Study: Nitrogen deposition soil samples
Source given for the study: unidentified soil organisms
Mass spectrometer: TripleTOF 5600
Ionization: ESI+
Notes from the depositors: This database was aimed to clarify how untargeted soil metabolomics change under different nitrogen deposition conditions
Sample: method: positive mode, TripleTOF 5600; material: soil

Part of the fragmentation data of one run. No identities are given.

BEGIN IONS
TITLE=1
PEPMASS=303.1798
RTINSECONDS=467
41.0440 6
69.0714 3
71.0855 4
75.0312 3
79.0595 2
104.9833 10
118.9968 43
121.0127 100
203.0902 44
254.2184 4
285.1708 57
END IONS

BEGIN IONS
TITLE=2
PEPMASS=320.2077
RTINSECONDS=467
75.0288 2
87.0449 3
104.9820 9
118.9962 13
121.0133 86
137.0067 2
203.0905 67
274.1956 12
285.1716 100
303.1889 7
END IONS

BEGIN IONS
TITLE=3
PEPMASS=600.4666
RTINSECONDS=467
45.0358 9
89.0596 54
91.0532 6
95.0912 5
133.0844 42
163.0775 10
177.1204 16
221.1408 2
233.2256 2
261.1928 13
281.2416 3
327.2089 3
371.2250 18
415.2557 63
583.4526 7
600.4749 100
END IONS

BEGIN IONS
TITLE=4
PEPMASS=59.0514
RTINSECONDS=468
41.0424 8
42.0149 11
43.0208 100
44.0275 3
53.0022 3
59.0509 9
END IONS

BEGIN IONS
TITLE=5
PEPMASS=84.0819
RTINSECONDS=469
41.0419 24
42.0367 100
43.0571 19
57.9360 6
END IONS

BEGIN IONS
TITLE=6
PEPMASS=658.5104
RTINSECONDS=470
71.0872 5
87.0448 1
89.0600 12
113.1345 5
117.0895 2
125.1317 1
133.0863 7
135.1005 3
155.1101 1
177.1151 3
183.2177 6
221.1344 2
227.1248 2
227.1450 7
227.2014 5
271.2645 5
315.2868 8
327.2011 2
339.2544 2
346.2627 13
346.2805 13
347.2816 15
641.4347 3
641.4686 8
641.4982 41
658.5056 100
END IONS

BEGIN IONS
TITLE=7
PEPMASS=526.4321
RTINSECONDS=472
45.0366 5
57.0726 3
71.0875 8
85.1025 9
89.0609 30
95.0864 3
99.1169 4
113.1330 7
117.0860 3
133.0579 2
133.0854 31
177.1063 14
221.1394 5
227.1963 3
227.2338 6
239.1580 9
265.1649 2
271.2668 3
315.2826 7
327.2015 24
421.3622 4
465.3741 2
508.3930 3
509.3984 100
509.4424 6
526.4276 75
END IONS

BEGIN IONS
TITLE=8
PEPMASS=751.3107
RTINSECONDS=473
167.0639 6
179.0668 8
193.0484 9
195.0600 10
235.1286 5
247.0972 37
249.1124 29
281.0389 4
307.0536 7
447.1430 19
447.1684 3
461.1095 5
473.1347 6
627.1769 7
627.2070 2
639.1640 7
639.1886 13
639.2038 10
649.4183 4
677.2470 19
695.1862 5
695.2406 100
733.2798 8
751.3042 14
END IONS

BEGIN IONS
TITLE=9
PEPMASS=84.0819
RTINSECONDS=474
41.0429 12
42.0363 100
43.0563 15
57.9365 3
68.0526 4
END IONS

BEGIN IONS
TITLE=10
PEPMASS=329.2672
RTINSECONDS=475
57.0734 3
67.0569 17
71.0545 7
77.0400 31
80.9786 7
81.0683 11
81.0752 4
93.0724 16
95.0852 28
98.9829 100
105.0662 13
107.0522 13
121.0980 27
133.0617 19
134.1009 19
163.0721 21
263.2313 27
END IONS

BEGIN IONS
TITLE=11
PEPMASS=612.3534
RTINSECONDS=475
83.0888 16
100.1107 24
107.0485 25
133.0643 21
135.1137 28
145.0654 21
163.0754 76
193.0881 41
223.1248 18
240.2405 9
269.0082 10
297.2310 31
355.0714 56
357.0837 22
577.3854 100
577.4346 43
594.3643 43
END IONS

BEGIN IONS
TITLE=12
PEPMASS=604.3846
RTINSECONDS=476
87.0459 14
121.0647 10
161.0995 5
165.0877 3
177.1255 42
207.1022 50
219.1343 4
261.2168 5
263.1646 100
292.1792 3
327.0794 5
377.2093 4
475.2358 17
587.3776 12
END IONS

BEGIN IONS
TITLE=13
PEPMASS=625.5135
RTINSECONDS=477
67.0561 33
71.0862 5
81.0690 10
85.0749 21
93.0691 16
95.0895 17
107.0829 6
133.1040 30
147.1170 7
148.0479 14
155.1058 14
161.1291 7
165.1249 7
170.1106 30
172.1356 56
245.2297 13
263.2307 18
279.2330 19
280.2684 100
294.2350 39
348.2709 32
348.2999 32
425.3381 23
590.3613 55
608.4847 28
625.5107 71
END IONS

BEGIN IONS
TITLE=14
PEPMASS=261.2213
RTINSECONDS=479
57.0738 29
67.0558 34
69.0712 4
77.0396 50
79.0560 73
81.0692 74
91.0537 100
93.0701 94
95.0849 45
105.0690 47
105.0767 8
107.0856 29
116.0569 11
119.0847 11
121.0974 48
121.1054 11
131.0854 29
133.0966 12
135.1180 12
145.0986 19
149.1319 19
159.1198 6
163.1467 20
243.2075 24
261.2190 54
END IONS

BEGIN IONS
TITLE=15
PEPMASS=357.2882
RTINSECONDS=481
77.0380 4
80.0508 100
357.2906 14
END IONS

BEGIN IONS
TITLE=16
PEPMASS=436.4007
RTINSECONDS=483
55.0238 3
60.0828 14
87.0410 6
95.0851 4
107.0494 2
133.0649 19
147.0683 11
161.0592 3
163.0416 6
163.0771 4
165.0543 17
171.0791 6
177.0510 18
178.0560 18
189.0945 9
201.0924 20
202.0908 22
203.0697 53
203.1069 16
204.0764 100
213.0591 13
216.0788 10
217.0822 10
218.0891 3
255.0558 11
350.1040 16
380.1242 68
380.1365 9
END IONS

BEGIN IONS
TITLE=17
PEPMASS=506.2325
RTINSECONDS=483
95.0901 7
109.0988 2
119.0851 3
178.1676 4
195.0338 3
228.2319 11
229.2282 8
229.2401 7
243.2094 5
262.2166 6
344.2929 18
373.1112 3
407.1158 8
417.1458 3
435.3131 5
446.1673 7
447.1546 25
447.1804 100
453.3570 5
471.3517 5
END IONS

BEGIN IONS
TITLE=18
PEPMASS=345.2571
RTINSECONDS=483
41.0444 11
55.0570 9
57.0727 74
80.0542 16
100.0772 42
113.0558 3
119.0827 3
155.0702 5
156.1383 100
173.0858 19
217.1098 13
229.2362 18
END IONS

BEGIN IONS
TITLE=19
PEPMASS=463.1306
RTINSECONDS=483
73.0480 7
149.0463 16
190.9988 5
207.0342 59
223.0628 61
248.9883 8
265.0192 18
267.0002 20
281.0530 100
297.0829 25
355.0724 33
409.3132 3
END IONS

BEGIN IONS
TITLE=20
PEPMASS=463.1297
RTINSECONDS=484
73.0483 6
147.0615 2
149.0455 11
207.0313 58
223.0639 44
225.0419 3
248.9937 3
250.9679 3
265.0194 12
267.0007 18
281.0537 100
297.0859 12
299.0695 4
324.9937 3
355.0543 4
355.0718 19
429.0896 3
END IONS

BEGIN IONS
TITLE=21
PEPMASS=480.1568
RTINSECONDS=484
73.0476 6
149.0442 9
167.0550 2
190.9992 3
207.0322 49
223.0641 64
225.0417 5
265.0234 10
267.0024 20
280.1708 2
281.0515 100
297.0827 20
299.0637 3
341.0179 7
355.0699 30
371.1006 16
END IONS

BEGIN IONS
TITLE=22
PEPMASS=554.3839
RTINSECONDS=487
80.0508 13
83.0884 7
119.0836 4
128.1096 5
135.1147 7
147.0778 2
155.1016 8
163.1445 5
219.2149 9
237.2356 3
254.2457 50
255.2556 16
256.2517 7
276.2427 20
277.2269 20
300.2282 51
300.2458 7
301.1422 100
301.2209 54
301.2360 39
554.3827 5
END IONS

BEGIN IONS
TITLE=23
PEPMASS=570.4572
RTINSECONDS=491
45.0371 5
89.0603 36
133.0864 34
177.1130 17
181.0873 2
221.1387 4
265.1643 2
283.1762 5
327.2026 5
371.2270 88
511.3902 2
517.3933 3
535.4025 4
552.4055 2
553.4269 10
570.4535 100
END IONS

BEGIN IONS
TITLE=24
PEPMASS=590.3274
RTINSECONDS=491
57.0739 2
80.0504 3
89.0596 3
109.0987 5
111.0441 2
129.0520 10
149.1309 9
164.1508 5
173.0764 6
227.1298 5
284.2281 4
313.2724 100
337.2088 8
373.1833 6
447.2566 4
532.3764 2
555.2955 19
573.2603 8
573.2931 53
END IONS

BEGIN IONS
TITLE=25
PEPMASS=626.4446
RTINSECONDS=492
95.0877 12
107.0523 7
131.0890 6
133.0646 16
145.0640 16
147.0820 14
163.0753 15
181.0840 7
203.1853 7
207.1019 11
237.2219 8
246.2344 6
249.1977 6
254.2499 43
277.2191 6
279.2365 12
280.2586 19
281.2723 6
310.1629 7
311.2585 10
347.2540 7
348.2900 100
349.2678 7
373.1948 10
573.3685 9
608.4668 12
608.5260 6
626.4527 51
END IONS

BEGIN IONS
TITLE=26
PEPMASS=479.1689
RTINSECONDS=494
57.0720 4
85.1012 5
89.0617 10
91.0555 7
105.0720 13
121.1051 6
135.0269 32
139.0567 54
153.0643 9
157.0674 3
163.0615 23
165.0717 26
183.0756 3
202.0435 7
205.0695 71
207.0478 16
231.0879 100
257.0640 30
263.0979 21
273.1034 13
285.0891 13
285.1031 26
289.1026 17
353.1218 14
437.1421 5
461.3491 43
479.1712 28
END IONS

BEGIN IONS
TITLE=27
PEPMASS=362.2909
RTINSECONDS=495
55.0566 5
67.0560 11
69.0745 8
80.0511 6
83.0523 20
83.0883 6
91.0543 2
95.0889 11
97.1059 5
101.0610 3
111.0427 9
111.0526 13
129.0216 6
135.1171 4
137.0614 4
155.0709 54
173.0812 40
217.1048 26
219.2117 10
237.2253 31
282.2836 26
345.1508 100
345.1754 6
362.2857 19
END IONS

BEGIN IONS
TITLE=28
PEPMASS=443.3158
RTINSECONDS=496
113.0240 40
119.0864 3
133.1022 5
135.0447 3
147.1178 3
153.0552 6
167.0710 100
181.0868 5
195.1030 4
203.1815 3
209.1169 4
221.1208 3
223.1325 6
235.1338 5
237.1452 4
247.1327 3
261.1508 2
343.2282 7
357.2396 4
369.2437 3
425.3063 85
443.3200 51
END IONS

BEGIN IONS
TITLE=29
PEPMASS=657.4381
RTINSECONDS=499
79.0577 3
85.0665 3
107.0513 7
149.0585 4
161.0804 5
163.1113 2
163.1163 5
219.1713 2
267.1226 66
323.1912 59
323.2131 4
358.3137 11
378.2498 8
379.2491 6
415.1754 39
433.1852 34
457.3136 4
471.2201 80
488.2405 2
489.2393 10
489.2562 12
527.3058 100
545.3024 36
545.3207 7
545.3441 7
583.3503 5
583.3726 2
622.4341 5
END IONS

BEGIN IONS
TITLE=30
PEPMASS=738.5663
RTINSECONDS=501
121.1010 2
127.0761 3
149.1321 3
163.1469 6
175.1432 3
187.1414 2
191.1035 3
201.1584 3
219.2114 2
263.2288 4
269.2327 3
315.2326 100
333.2375 16
405.3433 4
423.3328 3
423.3625 11
441.3322 8
441.3711 11
459.3116 37
685.4752 6
703.5139 4
END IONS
